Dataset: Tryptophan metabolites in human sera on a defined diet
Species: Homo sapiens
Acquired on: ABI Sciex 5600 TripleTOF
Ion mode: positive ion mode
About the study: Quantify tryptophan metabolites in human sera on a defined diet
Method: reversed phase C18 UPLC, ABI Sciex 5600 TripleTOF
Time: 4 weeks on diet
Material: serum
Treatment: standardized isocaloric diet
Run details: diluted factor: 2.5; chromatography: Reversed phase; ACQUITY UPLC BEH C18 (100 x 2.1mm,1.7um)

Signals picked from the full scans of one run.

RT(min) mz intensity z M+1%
2.65 141.082 1.3e2 - -
2.65 213.909 1.2e2 - -
2.65 369.359 1.2e2 - -
2.65 223.932 1.2e2 - -
2.65 177.073 1.1e2 - -
2.65 176.110 1.1e2 - -
2.65 113.142 1.1e2 - -
2.65 327.117 1.1e2 - -
2.65 196.933 1.1e2 - -
2.65 109.076 1.0e2 - -
2.65 237.965 9.9e1 - -
2.65 159.129 9.8e1 - -
2.65 88.083 9.7e1 - -
2.65 184.906 9.3e1 - -
2.65 109.038 8.9e1 - -
2.65 202.977 8.6e1 - -
2.65 81.040 8.5e1 - -
2.65 199.191 8.5e1 - -
2.65 169.921 8.4e1 - -
2.65 122.092 7.6e1 - -
2.65 121.112 7.6e1 - -
2.65 131.131 6.9e1 - -
2.65 79.006 6.1e1 - -
2.65 135.128 6.0e1 - -
2.65 125.998 5.8e1 - -
2.69 217.129 5.1e2 - -
2.69 199.129 2.8e2 - -
2.69 143.097 9.0e1 - -
2.69 118.949 8.3e1 - -
2.69 121.075 8.1e1 - -
2.69 102.064 6.1e1 - -
2.69 108.090 5.7e1 - -
2.72 183.127 1.3e2 - -
2.72 119.097 7.9e1 - -
2.72 198.098 7.2e1 - -
2.72 178.105 5.9e1 - -
2.76 122.069 5.9e2 - -
2.76 169.115 5.9e2 - -
2.76 173.146 3.1e2 - -
2.76 141.002 2.1e2 - -
2.76 224.003 9.0e1 - -
2.76 215.995 8.8e1 - -
2.76 158.097 8.6e1 - -
2.76 180.086 7.7e1 - -
2.76 153.142 7.3e1 - -
2.80 125.073 1.3e2 - -
2.80 246.891 1.1e2 - -
2.80 197.929 8.7e1 - -
2.80 153.105 7.7e1 - -
2.80 202.166 6.0e1 - -
2.84 143.050 3.9e2 - -
2.84 53.016 3.6e2 - -
2.84 161.028 2.8e2 - -
2.84 335.167 2.2e2 - -
2.84 95.057 1.8e2 - -
2.84 218.012 1.5e2 - -
2.84 192.126 7.1e1 - -
2.84 281.085 6.5e1 - -
2.84 151.127 5.8e1 - -
2.88 143.973 4.6e2 - -
2.88 225.099 4.5e2 - -
2.88 100.120 4.0e2 - -
2.88 123.066 3.7e2 - -
2.88 194.138 2.5e2 - -
2.88 220.136 2.4e2 - -
2.88 173.096 2.3e2 - -
2.88 203.075 2.3e2 - -
2.88 205.108 2.0e2 - -
2.88 158.134 1.8e2 - -
2.88 128.004 1.8e2 - -
2.88 200.096 1.5e2 - -
2.88 163.958 1.5e2 - -
2.88 146.132 1.4e2 - -
2.88 103.966 1.4e2 - -
2.88 239.264 1.2e2 - -
2.88 104.079 1.0e2 - -
2.88 218.891 9.6e1 - -
2.88 190.128 9.5e1 - -
2.88 172.151 9.0e1 - -
2.88 127.160 8.2e1 - -
2.88 146.945 7.9e1 - -
2.88 155.195 7.8e1 - -
2.88 142.100 7.3e1 - -
2.88 200.114 6.5e1 - -
2.88 127.970 6.0e1 - -
2.92 115.974 4.7e2 - -
2.92 129.985 7.2e1 - -
2.92 75.049 7.1e1 - -
2.92 242.283 5.6e1 - -
2.95 80.055 3.1e2 - -
2.95 358.245 1.8e2 - -
2.95 147.127 1.5e2 - -
2.95 186.131 1.5e2 - -
2.95 303.920 1.4e2 - -
2.95 239.115 1.4e2 - -
2.95 116.983 1.3e2 - -
2.95 85.108 1.1e2 - -
2.95 102.021 1.1e2 - -
2.95 104.017 1.0e2 - -
2.95 154.981 8.9e1 - -
